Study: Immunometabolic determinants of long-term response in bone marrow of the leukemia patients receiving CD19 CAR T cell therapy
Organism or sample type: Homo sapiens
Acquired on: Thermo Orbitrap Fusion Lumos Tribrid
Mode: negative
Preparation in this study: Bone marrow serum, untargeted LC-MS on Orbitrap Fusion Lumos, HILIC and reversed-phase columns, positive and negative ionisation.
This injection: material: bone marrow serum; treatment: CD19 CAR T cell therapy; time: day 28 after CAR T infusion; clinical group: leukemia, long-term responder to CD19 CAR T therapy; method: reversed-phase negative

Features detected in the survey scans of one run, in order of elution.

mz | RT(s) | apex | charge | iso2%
346.0694 | 100 | 4.1e5 | - | -
202.0486 | 100 | 4.0e5 | - | -
405.1047 | 100 | 4.0e5 | - | -
441.0814 | 100 | 3.1e5 | - | -
355.9869 | 100 | 2.8e5 | - | -
339.9612 | 100 | 2.8e5 | 1 | -
324.9892 | 100 | 2.6e5 | - | -
119.0350 | 100 | 2.5e5 | - | -
323.9765 | 100 | 2.5e5 | - | -
408.0266 | 100 | 2.4e5 | - | -
306.0108 | 100 | 2.3e5 | - | -
300.0161 | 100 | 2.3e5 | - | -
308.0059 | 100 | 2.3e5 | - | -
227.9605 | 100 | 2.2e5 | - | -
491.0559 | 100 | 2.2e5 | - | -
187.9911 | 100 | 2.2e5 | - | -
325.9968 | 100 | 1.9e5 | - | -
316.0416 | 100 | 1.9e5 | - | -
451.0125 | 100 | 1.9e5 | - | -
133.0507 | 100 | 1.9e5 | - | -
163.0402 | 100 | 1.8e5 | - | -
332.0096 | 100 | 1.8e5 | - | -
398.9808 | 100 | 1.7e5 | - | -
272.9576 | 100 | 1.6e5 | - | -
310.0247 | 100 | 1.6e5 | - | -
350.9950 | 100 | 1.5e5 | - | -
235.9681 | 100 | 2.8e5 | - | -
460.1617 | 101 | 6.3e5 | - | -
288.8770 | 101 | 3.7e5 | - | -
290.8740 | 101 | 3.3e5 | - | -
384.9354 | 101 | 6.6e5 | - | -
402.8988 | 101 | 5.4e5 | 1 | -
538.8736 | 101 | 5.2e5 | - | -
266.9238 | 101 | 4.1e5 | - | -
382.9400 | 101 | 4.0e5 | - | -
478.9225 | 101 | 3.1e5 | - | -
160.0616 | 101 | 2.6e5 | - | -
212.9109 | 101 | 2.5e5 | - | -
309.9012 | 101 | 2.3e5 | - | -
410.9353 | 101 | 2.1e5 | - | -
